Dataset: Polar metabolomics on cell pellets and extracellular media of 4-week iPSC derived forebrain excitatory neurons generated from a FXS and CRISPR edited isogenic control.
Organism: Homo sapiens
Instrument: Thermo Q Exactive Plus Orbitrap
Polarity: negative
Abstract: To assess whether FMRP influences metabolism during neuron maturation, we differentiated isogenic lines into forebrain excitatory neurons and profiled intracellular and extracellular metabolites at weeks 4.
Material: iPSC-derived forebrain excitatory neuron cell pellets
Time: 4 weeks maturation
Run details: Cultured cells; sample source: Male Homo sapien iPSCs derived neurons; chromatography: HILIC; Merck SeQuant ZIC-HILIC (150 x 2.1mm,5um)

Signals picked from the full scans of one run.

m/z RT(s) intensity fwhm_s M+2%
155.107 188 1.0e5 6 -
156.031 188 9.9e4 7 -
181.072 189 1.7e5 13 -
96.019 189 1.3e5 12 -
112.014 189 1.0e5 13 -
219.052 189 1.0e5 7 -
145.059 191 1.4e5 14 -
185.154 191 1.2e5 9 -
113.060 191 9.9e4 7 -
99.008 195 1.9e5 46 -
178.098 195 1.2e5 17 -
215.009 195 1.2e5 7 -
155.107 195 9.7e4 26 -
133.059 197 7.1e5 141 -
72.008 197 2.0e5 65 -
174.086 197 1.5e5 6 -
217.109 197 1.4e5 12 -
129.030 197 1.3e5 6 -
201.041 197 1.3e5 6 -
112.998 197 1.3e5 24 -
140.034 197 1.2e5 17 -
101.982 197 1.2e5 6 -
321.122 197 1.0e5 4 -
235.083 197 9.8e4 6 -
232.120 197 9.7e4 9 -
94.003 198 7.4e5 23 -
191.093 198 6.5e5 141 -
76.987 198 5.2e5 23 -
115.014 198 4.3e5 57 -
79.029 198 4.1e5 128 -
115.050 198 4.0e5 142 -
141.066 198 3.0e5 141 -
137.071 198 3.0e5 141 -
153.030 198 2.9e5 9 -
149.054 198 2.7e5 9 -
155.045 198 2.1e5 141 -
124.014 198 2.1e5 10 -
168.077 198 1.8e5 57 -
93.027 198 1.8e5 9 -
197.058 198 1.7e5 10 -
141.020 198 1.7e5 7 -
192.089 198 1.6e5 7 -
175.025 198 1.6e5 20 -
112.003 198 1.5e5 49 -
167.045 198 1.5e5 7 -
134.059 198 1.5e5 6 -
143.082 198 1.4e5 7 -
173.065 198 1.3e5 13 -
207.052 198 1.3e5 12 -
126.066 198 1.3e5 20 -
137.058 198 1.3e5 6 -
205.109 198 1.3e5 6 -
198.042 198 1.3e5 20 -
195.088 198 1.2e5 6 -
284.127 198 1.1e5 9 -
195.052 198 1.1e5 6 -
202.109 198 1.1e5 7 -
148.087 198 1.1e5 26 -
144.043 198 9.6e4 10 -
144.066 201 1.2e5 27 -
139.075 202 2.5e5 19 -
176.038 202 2.2e5 29 -
117.055 202 2.0e5 45 -
185.154 204 1.0e5 25 -
117.020 205 1.4e5 7 -
228.932 205 9.8e4 38 -
116.927 207 1.9e5 140 -
162.959 207 1.7e5 99 -
135.970 207 1.3e5 142 -
224.104 210 1.2e5 40 -
155.035 215 1.8e5 6 -
169.051 215 1.4e5 4 -
241.084 215 1.3e5 3 -
229.084 215 1.2e5 3 -
143.034 215 9.8e4 20 -
133.991 217 1.5e5 20 -
150.055 218 1.2e5 26 -
168.066 220 4.2e5 20 -
155.070 220 1.2e5 13 -
154.946 226 1.8e5 35 -
225.089 227 7.3e5 3 12
89.013 227 6.9e5 6 -
228.089 227 6.5e5 3 -
212.094 227 6.1e5 6 -
117.019 227 5.3e5 6 -
147.030 227 5.2e5 6 -
188.057 227 5.0e5 6 -
211.073 227 4.5e5 6 -
237.089 227 4.4e5 3 -
239.105 227 4.3e5 3 -
230.105 227 3.7e5 3 -
243.100 227 3.5e5 3 -
172.070 227 3.4e5 6 -
188.094 227 3.3e5 6 -
241.084 227 3.3e5 3 -
170.046 227 3.2e5 6 -
149.035 227 3.2e5 6 -
224.094 227 3.1e5 3 -
229.084 227 3.0e5 3 -
255.100 227 3.0e5 3 -
